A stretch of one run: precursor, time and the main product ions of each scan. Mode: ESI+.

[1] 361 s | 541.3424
133.093 [7%]
227.126 [6%]
261.110 [28%]
261.149 [5%]
262.111 [7%]
265.139 [8%]
267.158 [8%]
301.140 [10%]
335.203 [7%]
339.255 [6%]
397.213 [6%]
538.348 [11%]
539.351 [45%]
541.347 [100%]

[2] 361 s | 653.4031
91.945 [17%]
107.091 [12%]
124.999 [15%]
135.078 [12%]
151.121 [15%]
179.105 [17%]
184.073 [54%]
199.152 [12%]
359.216 [12%]
375.205 [12%]
405.264 [15%]
616.788 [13%]
651.413 [100%]
653.408 [86%]

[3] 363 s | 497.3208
123.079 [4%]
123.115 [3%]
149.135 [3%]
171.098 [5%]
177.163 [3%]
209.110 [4%]
227.132 [3%]
261.113 [4%]
295.137 [3%]
354.176 [3%]
421.312 [4%]
479.270 [3%]
495.346 [4%]
497.320 [100%]

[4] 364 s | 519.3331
171.100 [8%]
227.127 [8%]
228.136 [5%]
245.139 [7%]
267.148 [4%]
311.255 [6%]
473.285 [4%]
481.351 [11%]
482.361 [4%]
516.325 [5%]
516.381 [6%]
517.317 [6%]
517.371 [9%]
519.333 [100%]

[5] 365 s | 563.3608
177.118 [2%]
191.113 [2%]
209.076 [3%]
227.129 [3%]
249.152 [2%]
267.156 [2%]
275.164 [3%]
465.257 [2%]
505.320 [2%]
507.306 [2%]
547.352 [4%]
560.337 [2%]
561.341 [11%]
563.357 [100%]

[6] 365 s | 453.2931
123.116 [3%]
133.092 [4%]
155.066 [3%]
163.086 [3%]
175.142 [3%]
221.081 [3%]
268.710 [3%]
276.164 [4%]
279.232 [3%]
378.207 [3%]
435.295 [4%]
451.208 [3%]
451.306 [10%]
453.293 [100%]

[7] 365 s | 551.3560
111.041 [6%]
127.035 [6%]
155.074 [5%]
199.096 [5%]
233.124 [7%]
251.144 [5%]
267.776 [5%]
339.247 [9%]
431.269 [5%]
465.252 [6%]
533.343 [6%]
548.372 [6%]
549.367 [13%]
551.355 [100%]

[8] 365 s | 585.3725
146.090 [3%]
160.068 [3%]
213.115 [3%]
216.177 [5%]
233.157 [3%]
293.182 [5%]
309.211 [3%]
317.192 [4%]
319.224 [5%]
520.346 [4%]
582.366 [5%]
583.350 [8%]
583.860 [3%]
585.370 [100%]

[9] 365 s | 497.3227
148.118 [3%]
177.123 [3%]
187.149 [4%]
197.076 [3%]
231.121 [3%]
343.373 [3%]
464.205 [3%]
478.324 [3%]
480.920 [3%]
491.090 [3%]
494.325 [3%]
495.314 [6%]
495.352 [4%]
497.320 [100%]

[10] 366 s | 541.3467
125.102 [2%]
165.091 [3%]
177.115 [2%]
251.129 [2%]
261.111 [2%]
313.277 [2%]
449.305 [2%]
455.319 [2%]
507.367 [2%]
521.334 [2%]
538.344 [3%]
539.307 [3%]
539.355 [8%]
541.346 [100%]

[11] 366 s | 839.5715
121.104 [2%]
133.106 [2%]
193.118 [2%]
223.130 [2%]
227.144 [3%]
259.156 [2%]
311.181 [2%]
385.217 [2%]
521.345 [2%]
543.292 [2%]
821.491 [2%]
837.476 [2%]
837.535 [4%]
839.570 [100%]

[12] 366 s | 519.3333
125.099 [1%]
165.131 [2%]
171.096 [1%]
177.113 [1%]
223.092 [1%]
227.132 [1%]
245.136 [2%]
311.259 [2%]
481.349 [2%]
482.357 [2%]
503.333 [2%]
517.324 [3%]
517.387 [8%]
519.331 [100%]

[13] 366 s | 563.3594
125.104 [2%]
133.090 [3%]
261.116 [2%]
265.144 [3%]
267.155 [10%]
277.194 [3%]
289.146 [2%]
328.223 [3%]
407.295 [3%]
547.372 [6%]
548.376 [3%]
560.364 [3%]
561.340 [8%]
563.358 [100%]

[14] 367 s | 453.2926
92.057 [3%]
97.022 [3%]
154.097 [3%]
163.157 [3%]
174.992 [3%]
206.122 [3%]
222.197 [3%]
245.074 [3%]
278.227 [3%]
333.206 [3%]
450.295 [3%]
451.240 [5%]
451.308 [7%]
453.294 [100%]

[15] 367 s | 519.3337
121.103 [2%]
141.089 [2%]
171.101 [3%]
188.106 [2%]
213.153 [1%]
227.128 [3%]
245.140 [6%]
246.140 [1%]
319.230 [3%]
481.353 [3%]
482.366 [2%]
517.326 [4%]
517.382 [9%]
519.333 [100%]

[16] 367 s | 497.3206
107.083 [2%]
125.094 [2%]
133.087 [2%]
177.112 [1%]
217.152 [2%]
223.135 [1%]
319.228 [1%]
479.290 [1%]
494.311 [1%]
494.355 [1%]
494.814 [2%]
495.315 [1%]
495.351 [3%]
497.321 [100%]

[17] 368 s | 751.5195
93.067 [2%]
125.092 [2%]
134.108 [2%]
171.100 [2%]
184.071 [2%]
239.177 [1%]
265.072 [1%]
291.153 [2%]
403.206 [1%]
747.443 [2%]
749.445 [5%]
749.481 [2%]
749.498 [4%]
751.519 [100%]

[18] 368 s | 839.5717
99.097 [2%]
149.054 [2%]
151.115 [2%]
259.124 [2%]
296.069 [2%]
311.162 [2%]
342.216 [2%]
427.252 [2%]
475.299 [2%]
495.311 [2%]
541.297 [2%]
595.385 [3%]
837.544 [3%]
839.570 [100%]

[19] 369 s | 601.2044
105.031 [4%]
149.059 [4%]
157.027 [4%]
233.078 [29%]
234.082 [6%]
261.110 [6%]
381.094 [39%]
382.099 [7%]
421.127 [4%]
437.127 [3%]
479.167 [14%]
480.172 [5%]
599.368 [3%]
601.204 [100%]

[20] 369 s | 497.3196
107.083 [2%]
149.093 [2%]
177.786 [2%]
184.072 [2%]
195.089 [1%]
211.131 [2%]
219.876 [2%]
236.090 [1%]
411.412 [1%]
473.297 [2%]
495.259 [2%]
495.315 [4%]
495.381 [2%]
497.319 [100%]

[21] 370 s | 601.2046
105.033 [7%]
149.061 [4%]
157.025 [3%]
233.077 [45%]
234.084 [4%]
261.110 [4%]
365.133 [3%]
381.094 [34%]
382.093 [9%]
409.126 [3%]
479.166 [21%]
480.174 [7%]
481.177 [3%]
601.203 [100%]

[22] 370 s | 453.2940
121.064 [1%]
143.089 [1%]
155.097 [1%]
188.094 [1%]
210.119 [1%]
223.155 [1%]
259.206 [1%]
288.138 [1%]
400.172 [1%]
402.786 [1%]
428.296 [1%]
450.280 [2%]
451.315 [3%]
453.293 [100%]

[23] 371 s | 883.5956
105.068 [2%]
163.112 [1%]
175.112 [2%]
301.135 [2%]
367.210 [2%]
537.334 [1%]
559.326 [2%]
683.464 [2%]
839.522 [2%]
880.529 [3%]
881.514 [2%]
881.546 [2%]
881.612 [2%]
883.595 [100%]

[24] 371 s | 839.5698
125.098 [1%]
159.118 [1%]
171.102 [1%]
184.070 [1%]
233.118 [1%]
245.134 [1%]
295.194 [1%]
327.288 [1%]
529.302 [1%]
835.505 [1%]
836.527 [1%]
837.483 [1%]
837.549 [1%]
839.569 [100%]

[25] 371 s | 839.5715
109.100 [1%]
119.084 [1%]
125.098 [1%]
171.103 [1%]
184.081 [1%]
211.067 [1%]
369.218 [1%]
385.236 [1%]
393.222 [1%]
421.240 [1%]
751.518 [1%]
837.527 [2%]
837.681 [1%]
839.570 [100%]

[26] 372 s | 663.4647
125.001 [2%]
173.137 [1%]
184.072 [4%]
193.109 [1%]
227.125 [1%]
245.134 [1%]
291.201 [1%]
351.210 [1%]
365.137 [1%]
545.334 [2%]
547.361 [1%]
660.400 [1%]
661.410 [2%]
663.465 [100%]

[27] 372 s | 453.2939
97.083 [2%]
159.118 [3%]
175.161 [2%]
177.122 [2%]
189.166 [3%]
236.099 [3%]
313.210 [2%]
379.228 [2%]
390.471 [2%]
433.353 [2%]
450.274 [3%]
451.225 [3%]
451.308 [5%]
453.294 [100%]

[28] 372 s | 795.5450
184.075 [1%]
187.116 [1%]
275.177 [1%]
317.171 [1%]
400.865 [1%]
601.374 [1%]
792.400 [1%]
792.449 [1%]
793.349 [1%]
793.503 [1%]
795.545 [100%]

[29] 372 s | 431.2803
145.104 [4%]
147.118 [3%]
155.076 [3%]
157.100 [6%]
159.117 [3%]
173.002 [3%]
203.186 [3%]
219.210 [3%]
245.230 [3%]
394.367 [4%]
411.361 [6%]
429.316 [4%]
429.365 [3%]
431.281 [100%]

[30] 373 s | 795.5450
95.085 [1%]
137.097 [1%]
281.133 [1%]
283.208 [1%]
451.284 [1%]
492.057 [1%]
572.262 [1%]
793.482 [1%]
795.545 [100%]

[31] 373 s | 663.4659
125.001 [1%]
171.098 [1%]
184.074 [1%]
203.141 [1%]
227.124 [1%]
347.210 [1%]
363.282 [2%]
365.136 [2%]
521.981 [1%]
545.347 [1%]
623.354 [1%]
661.400 [2%]
661.437 [3%]
663.467 [100%]

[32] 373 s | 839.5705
184.073 [2%]
186.908 [1%]
245.142 [1%]
275.156 [1%]
342.240 [1%]
353.185 [1%]
409.230 [1%]
459.317 [2%]
491.306 [2%]
541.301 [2%]
542.325 [1%]
567.314 [1%]
837.490 [3%]
839.572 [100%]

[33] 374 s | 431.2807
108.096 [4%]
124.083 [4%]
173.125 [5%]
198.979 [4%]
242.203 [3%]
317.199 [4%]
365.132 [4%]
391.096 [3%]
411.364 [5%]
428.779 [6%]
429.252 [5%]
429.315 [10%]
429.374 [4%]
431.281 [100%]

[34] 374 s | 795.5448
95.089 [1%]
187.110 [1%]
197.136 [1%]
289.199 [1%]
293.217 [1%]
335.201 [1%]
366.271 [1%]
427.372 [1%]
451.317 [1%]
793.100 [1%]
793.446 [3%]
793.463 [1%]
793.477 [1%]
795.545 [100%]

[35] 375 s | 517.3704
109.100 [1%]
121.096 [1%]
147.118 [2%]
195.199 [1%]
225.109 [1%]
245.143 [4%]
293.214 [2%]
320.147 [1%]
375.374 [1%]
389.234 [1%]
398.961 [1%]
484.385 [2%]
515.370 [4%]
517.371 [100%]

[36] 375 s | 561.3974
119.090 [7%]
151.866 [7%]
183.134 [6%]
195.122 [6%]
210.072 [6%]
222.143 [6%]
249.141 [6%]
321.243 [8%]
351.226 [6%]
469.339 [7%]
520.792 [7%]
559.337 [6%]
559.353 [9%]
561.397 [100%]

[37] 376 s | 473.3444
116.065 [2%]
123.079 [2%]
147.123 [2%]
191.181 [3%]
203.053 [2%]
257.164 [2%]
307.218 [2%]
316.219 [2%]
322.152 [3%]
435.894 [2%]
444.819 [3%]
459.227 [2%]
471.294 [2%]
473.345 [100%]

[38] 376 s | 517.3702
145.063 [8%]
149.136 [11%]
177.161 [8%]
201.145 [8%]
231.218 [9%]
233.069 [8%]
245.177 [8%]
269.121 [8%]
277.185 [8%]
289.178 [12%]
401.220 [8%]
499.299 [8%]
515.358 [9%]
517.371 [100%]

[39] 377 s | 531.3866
145.097 [1%]
151.113 [1%]
201.161 [1%]
233.148 [1%]
245.133 [1%]
277.207 [1%]
291.204 [1%]
333.202 [1%]
349.185 [1%]
421.272 [1%]
487.413 [1%]
503.493 [1%]
529.360 [2%]
531.386 [100%]

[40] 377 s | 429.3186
121.102 [2%]
142.089 [2%]
147.113 [3%]
157.100 [4%]
165.162 [3%]
201.131 [2%]
208.145 [2%]
221.048 [2%]
241.062 [2%]
257.142 [2%]
281.143 [2%]
286.186 [2%]
305.185 [2%]
429.318 [100%]

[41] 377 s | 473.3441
109.099 [8%]
121.098 [12%]
129.064 [8%]
159.110 [11%]
161.121 [8%]
173.129 [12%]
207.073 [7%]
209.053 [8%]
303.163 [8%]
316.226 [9%]
318.200 [7%]
375.223 [8%]
451.918 [11%]
473.342 [100%]

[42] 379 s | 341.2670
95.087 [7%]
105.031 [17%]
107.081 [5%]
143.082 [7%]
149.090 [6%]
163.077 [8%]
181.066 [6%]
187.144 [6%]
207.117 [5%]
245.184 [6%]
245.221 [7%]
256.126 [7%]
322.221 [7%]
341.267 [100%]

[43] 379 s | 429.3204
95.085 [14%]
135.118 [14%]
137.123 [13%]
147.130 [13%]
151.156 [13%]
157.103 [14%]
169.109 [13%]
200.114 [13%]
201.173 [14%]
215.135 [13%]
305.179 [13%]
341.968 [13%]
406.760 [14%]
429.319 [100%]

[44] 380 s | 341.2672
104.952 [9%]
105.033 [23%]
105.068 [10%]
128.061 [10%]
163.078 [8%]
165.083 [9%]
178.036 [8%]
179.051 [10%]
195.133 [8%]
197.101 [8%]
213.080 [12%]
295.205 [9%]
315.240 [8%]
341.268 [100%]

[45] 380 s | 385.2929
100.076 [16%]
105.072 [14%]
131.090 [12%]
143.087 [12%]
145.101 [16%]
157.100 [12%]
179.107 [17%]
180.098 [14%]
189.089 [14%]
220.124 [12%]
305.116 [13%]
333.036 [13%]
341.295 [14%]
385.290 [100%]

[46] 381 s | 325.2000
94.087 [8%]
106.075 [11%]
108.083 [8%]
115.930 [8%]
172.863 [10%]
193.154 [7%]
223.869 [9%]
269.134 [13%]
269.183 [9%]
270.135 [15%]
277.106 [8%]
284.232 [9%]
323.184 [8%]
325.196 [100%]

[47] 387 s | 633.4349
147.119 [28%]
163.111 [16%]
266.171 [18%]
317.171 [41%]
337.098 [23%]
397.179 [15%]
399.171 [21%]
409.133 [17%]
617.445 [19%]
630.245 [16%]
630.399 [23%]
631.414 [66%]
631.466 [17%]
633.430 [100%]

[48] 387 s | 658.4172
125.097 [17%]
145.068 [14%]
227.126 [27%]
355.282 [14%]
365.145 [24%]
369.231 [15%]
387.236 [17%]
435.331 [15%]
497.321 [16%]
575.416 [17%]
603.551 [13%]
655.421 [31%]
655.437 [25%]
658.419 [100%]

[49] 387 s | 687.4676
125.095 [40%]
145.099 [36%]
153.090 [33%]
171.103 [29%]
227.127 [100%]
228.137 [34%]
355.276 [33%]
415.245 [60%]
416.231 [36%]
481.349 [31%]
497.304 [38%]
651.454 [38%]
684.455 [32%]
685.417 [83%]

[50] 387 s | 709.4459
125.096 [7%]
149.096 [6%]
159.119 [5%]
171.102 [6%]
227.126 [7%]
355.271 [7%]
365.131 [7%]
437.214 [6%]
521.343 [8%]
522.332 [7%]
548.360 [4%]
706.445 [7%]
707.490 [100%]
709.452 [26%]

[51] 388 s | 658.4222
171.109 [13%]
227.124 [13%]
293.217 [12%]
366.133 [11%]
369.228 [12%]
453.357 [13%]
555.307 [12%]
641.441 [12%]
655.405 [20%]
655.455 [17%]
656.403 [11%]
656.439 [14%]
656.483 [16%]
658.417 [100%]

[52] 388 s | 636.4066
137.130 [9%]
215.146 [9%]
243.164 [9%]
290.208 [8%]
317.170 [20%]
318.179 [12%]
337.107 [12%]
421.223 [8%]
633.325 [21%]
633.435 [34%]
634.324 [13%]
634.387 [15%]
634.432 [16%]
636.406 [100%]

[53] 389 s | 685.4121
117.068 [29%]
157.090 [27%]
171.106 [41%]
227.126 [97%]
228.127 [25%]
311.259 [26%]
337.248 [24%]
397.230 [26%]
481.356 [32%]
495.353 [27%]
499.296 [29%]
682.449 [46%]
683.452 [32%]
685.416 [100%]

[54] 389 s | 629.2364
105.035 [21%]
133.107 [11%]
143.083 [16%]
145.100 [16%]
189.022 [12%]
196.131 [12%]
245.140 [11%]
261.108 [80%]
262.110 [16%]
317.175 [22%]
409.124 [32%]
508.197 [13%]
626.376 [11%]
629.237 [100%]

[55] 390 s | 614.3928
179.088 [4%]
311.259 [5%]
313.284 [4%]
325.199 [6%]
348.228 [6%]
366.138 [4%]
409.330 [4%]
427.315 [4%]
437.340 [5%]
453.340 [4%]
553.420 [5%]
568.339 [4%]
611.367 [6%]
614.393 [100%]

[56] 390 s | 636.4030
161.136 [16%]
171.105 [14%]
249.146 [14%]
313.266 [18%]
317.171 [35%]
318.178 [14%]
335.198 [15%]
355.279 [14%]
447.320 [14%]
619.428 [14%]
633.333 [16%]
633.427 [53%]
634.437 [72%]
636.408 [100%]

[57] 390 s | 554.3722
91.033 [8%]
149.097 [9%]
158.102 [9%]
161.091 [12%]
163.106 [11%]
197.082 [8%]
260.174 [8%]
270.205 [9%]
273.260 [9%]
355.281 [8%]
551.339 [69%]
552.025 [10%]
552.343 [58%]
554.367 [100%]

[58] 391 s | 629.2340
145.099 [7%]
163.074 [6%]
261.109 [56%]
262.110 [11%]
267.154 [12%]
287.089 [6%]
388.246 [8%]
409.125 [35%]
410.130 [21%]
507.199 [12%]
508.202 [10%]
573.385 [7%]
592.385 [7%]
629.235 [100%]

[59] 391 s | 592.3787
167.066 [3%]
305.135 [5%]
325.222 [3%]
347.259 [3%]
359.223 [3%]
438.938 [3%]
545.296 [3%]
551.334 [24%]
553.350 [4%]
554.350 [3%]
589.385 [6%]
589.443 [6%]
590.403 [4%]
592.380 [100%]

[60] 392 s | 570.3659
146.099 [3%]
188.116 [3%]
189.165 [4%]
204.819 [3%]
222.202 [3%]
295.215 [3%]
319.224 [3%]
321.242 [3%]
371.240 [4%]
415.248 [3%]
553.361 [4%]
567.370 [4%]
568.385 [7%]
570.365 [100%]

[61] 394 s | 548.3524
99.053 [2%]
125.100 [4%]
177.162 [3%]
217.121 [2%]
225.108 [3%]
233.147 [2%]
267.154 [3%]
417.254 [2%]
522.107 [2%]
527.769 [2%]
539.996 [2%]
545.344 [19%]
546.350 [8%]
548.352 [100%]

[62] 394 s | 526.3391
123.115 [2%]
167.108 [2%]
203.185 [2%]
209.117 [4%]
227.123 [3%]
302.174 [2%]
451.314 [2%]
491.368 [2%]
492.386 [2%]
507.353 [2%]
509.404 [2%]
523.365 [3%]
524.337 [3%]
526.339 [100%]

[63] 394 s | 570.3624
151.114 [15%]
188.067 [16%]
201.167 [17%]
311.258 [24%]
371.238 [26%]
396.247 [16%]
409.305 [24%]
493.344 [16%]
512.307 [17%]
553.229 [16%]
567.375 [25%]
568.357 [26%]
568.389 [37%]
570.364 [100%]

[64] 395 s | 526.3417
123.116 [2%]
125.096 [2%]
165.087 [2%]
173.142 [2%]
179.106 [3%]
197.116 [2%]
209.114 [3%]
249.140 [3%]
261.107 [2%]
485.318 [2%]
491.372 [3%]
523.363 [4%]
524.364 [3%]
526.340 [100%]

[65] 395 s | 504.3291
177.103 [2%]
233.113 [4%]
235.137 [2%]
245.140 [2%]
261.108 [2%]
279.243 [2%]
293.212 [4%]
457.282 [2%]
485.351 [2%]
501.312 [2%]
501.346 [2%]
502.344 [2%]
502.385 [4%]
504.328 [100%]

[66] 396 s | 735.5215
123.037 [6%]
249.110 [8%]
253.178 [7%]
351.176 [4%]
375.806 [5%]
417.221 [5%]
507.376 [5%]
543.358 [5%]
547.355 [6%]
716.417 [5%]
732.476 [5%]
733.433 [15%]
733.485 [10%]
735.520 [100%]

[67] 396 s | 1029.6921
135.118 [10%]
275.131 [12%]
549.375 [11%]
574.376 [9%]
616.427 [10%]
661.448 [9%]
699.492 [9%]
729.426 [13%]
772.451 [9%]
963.662 [9%]
1025.647 [13%]
1026.577 [10%]
1027.622 [12%]
1029.683 [100%]

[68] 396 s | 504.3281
151.115 [2%]
163.109 [2%]
205.082 [2%]
233.114 [3%]
235.133 [2%]
259.165 [2%]
265.143 [2%]
293.212 [4%]
436.281 [2%]
483.322 [2%]
501.323 [2%]
502.320 [4%]
502.366 [2%]
504.329 [100%]

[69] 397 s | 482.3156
123.116 [3%]
133.103 [2%]
151.108 [3%]
171.117 [3%]
199.083 [3%]
315.195 [3%]
322.235 [3%]
329.247 [3%]
449.336 [3%]
467.331 [4%]
479.273 [3%]
479.326 [4%]
480.361 [2%]
482.315 [100%]

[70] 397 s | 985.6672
227.133 [8%]
233.118 [15%]
245.136 [9%]
309.201 [10%]
393.269 [8%]
395.256 [8%]
435.287 [9%]
497.319 [11%]
615.434 [8%]
742.389 [8%]
982.607 [12%]
983.512 [8%]
983.574 [9%]
985.662 [100%]

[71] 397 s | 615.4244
58.898 [6%]
109.068 [6%]
121.059 [6%]
123.123 [7%]
149.097 [12%]
157.128 [6%]
166.130 [6%]
203.147 [6%]
209.107 [7%]
215.105 [6%]
301.146 [6%]
501.284 [8%]
612.835 [6%]
615.426 [100%]

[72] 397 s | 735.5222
190.110 [12%]
191.145 [12%]
211.097 [14%]
303.176 [12%]
409.272 [12%]
438.223 [12%]
517.295 [12%]
547.360 [27%]
596.335 [13%]
621.385 [13%]
717.466 [15%]
731.438 [16%]
733.461 [57%]
735.517 [100%]

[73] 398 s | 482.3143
109.100 [3%]
125.094 [3%]
145.106 [3%]
147.114 [3%]
149.097 [3%]
151.112 [4%]
161.134 [4%]
187.146 [3%]
193.125 [3%]
201.164 [3%]
467.307 [3%]
479.289 [3%]
479.332 [4%]
482.315 [100%]

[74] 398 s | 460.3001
146.102 [2%]
155.098 [2%]
159.126 [2%]
161.061 [1%]
210.118 [2%]
219.139 [2%]
255.176 [2%]
272.176 [2%]
281.093 [2%]
440.308 [2%]
441.346 [2%]
457.347 [2%]
458.351 [2%]
460.300 [100%]

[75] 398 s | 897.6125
139.076 [1%]
185.133 [2%]
235.131 [2%]
319.225 [2%]
512.272 [2%]
548.258 [1%]
559.315 [1%]
604.327 [1%]
713.465 [1%]
893.515 [1%]
894.529 [2%]
894.572 [3%]
895.543 [2%]
897.610 [100%]

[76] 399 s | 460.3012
148.123 [2%]
189.088 [2%]
197.179 [2%]
209.113 [2%]
227.048 [3%]
263.788 [2%]
285.245 [2%]
441.325 [3%]
443.358 [2%]
454.869 [2%]
457.292 [2%]
457.347 [3%]
458.312 [2%]
460.299 [100%]

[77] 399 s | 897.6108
123.140 [3%]
199.105 [3%]
340.197 [3%]
395.263 [3%]
487.307 [3%]
532.298 [3%]
852.570 [3%]
893.608 [3%]
894.474 [3%]
894.528 [4%]
894.582 [4%]
895.463 [3%]
895.598 [3%]
897.610 [100%]

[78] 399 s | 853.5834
109.103 [2%]
116.865 [1%]
149.092 [2%]
160.854 [1%]
211.090 [2%]
227.125 [2%]
261.873 [1%]
289.144 [2%]
388.222 [1%]
525.346 [1%]
849.547 [3%]
850.530 [2%]
851.558 [2%]
853.582 [100%]

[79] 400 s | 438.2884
81.017 [2%]
107.083 [4%]
123.046 [2%]
124.113 [2%]
186.130 [2%]
191.051 [3%]
209.122 [3%]
220.144 [2%]
275.203 [3%]
373.287 [5%]
435.256 [3%]
436.234 [3%]
436.305 [2%]
438.285 [100%]

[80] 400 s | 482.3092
101.051 [14%]
102.981 [17%]
109.102 [19%]
141.088 [14%]
176.154 [17%]
183.875 [14%]
203.107 [20%]
217.123 [22%]
235.131 [21%]
425.306 [16%]
440.176 [15%]
479.347 [27%]
480.318 [22%]
482.316 [100%]

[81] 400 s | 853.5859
125.090 [1%]
152.106 [1%]
169.087 [1%]
203.152 [1%]
241.152 [1%]
245.137 [1%]
251.146 [1%]
275.200 [1%]
299.198 [1%]
523.278 [1%]
835.631 [1%]
851.519 [2%]
851.558 [1%]
853.584 [100%]

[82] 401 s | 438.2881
110.100 [3%]
111.060 [3%]
125.059 [3%]
125.130 [3%]
201.170 [2%]
225.129 [2%]
253.165 [2%]
299.181 [2%]
375.277 [3%]
381.335 [2%]
421.353 [3%]
427.260 [2%]
436.687 [3%]
438.287 [100%]

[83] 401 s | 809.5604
135.082 [1%]
169.064 [1%]
176.143 [1%]
184.073 [5%]
267.112 [1%]
477.295 [1%]
493.291 [1%]
549.338 [1%]
616.407 [1%]
803.334 [1%]
805.526 [1%]
806.550 [1%]
807.540 [1%]
809.558 [100%]

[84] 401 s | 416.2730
91.050 [9%]
95.089 [8%]
97.067 [8%]
133.062 [9%]
134.103 [9%]
179.173 [11%]
181.151 [9%]
187.144 [8%]
204.162 [9%]
295.235 [16%]
375.292 [9%]
395.359 [9%]
413.323 [13%]
416.275 [100%]

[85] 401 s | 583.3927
155.108 [5%]
169.097 [5%]
200.102 [5%]
211.093 [5%]
212.094 [7%]
317.171 [5%]
326.898 [5%]
536.374 [5%]
543.329 [5%]
580.384 [7%]
580.423 [5%]
581.369 [19%]
581.531 [5%]
583.393 [100%]

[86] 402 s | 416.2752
101.992 [8%]
136.081 [7%]
151.114 [6%]
163.149 [6%]
185.004 [8%]
201.173 [7%]
207.088 [7%]
271.173 [8%]
295.187 [9%]
297.210 [7%]
325.286 [7%]
397.290 [10%]
413.321 [19%]
416.274 [100%]

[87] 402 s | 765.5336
109.103 [1%]
133.103 [1%]
173.097 [1%]
177.015 [1%]
177.124 [1%]
255.160 [1%]
437.312 [1%]
467.303 [2%]
761.475 [1%]
762.515 [1%]
763.472 [2%]
763.524 [1%]
763.598 [1%]
765.532 [100%]

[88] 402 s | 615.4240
121.101 [13%]
159.113 [17%]
243.181 [14%]
300.265 [16%]
317.176 [29%]
318.176 [13%]
359.219 [21%]
359.261 [15%]
371.185 [16%]
424.379 [16%]
462.278 [15%]
613.329 [19%]
613.404 [27%]
615.425 [100%]

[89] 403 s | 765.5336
109.100 [1%]
161.092 [1%]
164.111 [1%]
184.071 [1%]
511.402 [1%]
578.328 [1%]
646.097 [1%]
681.583 [1%]
733.555 [1%]
763.487 [1%]
765.534 [100%]

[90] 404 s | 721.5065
181.140 [1%]
185.090 [2%]
323.142 [1%]
337.102 [1%]
419.232 [2%]
437.202 [1%]
475.338 [1%]
534.371 [1%]
547.397 [1%]
561.344 [1%]
719.360 [1%]
719.461 [3%]
719.875 [1%]
721.507 [100%]

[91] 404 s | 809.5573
119.083 [5%]
161.153 [5%]
175.103 [4%]
184.073 [23%]
185.078 [6%]
195.107 [5%]
290.156 [5%]
365.233 [6%]
465.335 [9%]
466.334 [6%]
623.426 [5%]
806.501 [6%]
807.493 [8%]
809.555 [100%]

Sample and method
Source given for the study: Homo sapiens
MS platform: maXis
Study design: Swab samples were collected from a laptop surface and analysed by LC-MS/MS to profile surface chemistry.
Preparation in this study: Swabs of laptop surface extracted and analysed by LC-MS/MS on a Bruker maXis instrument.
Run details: setting: laptop surface; material: laptop surface swab
Data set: laptop v3
Tags: Laptop
Accession: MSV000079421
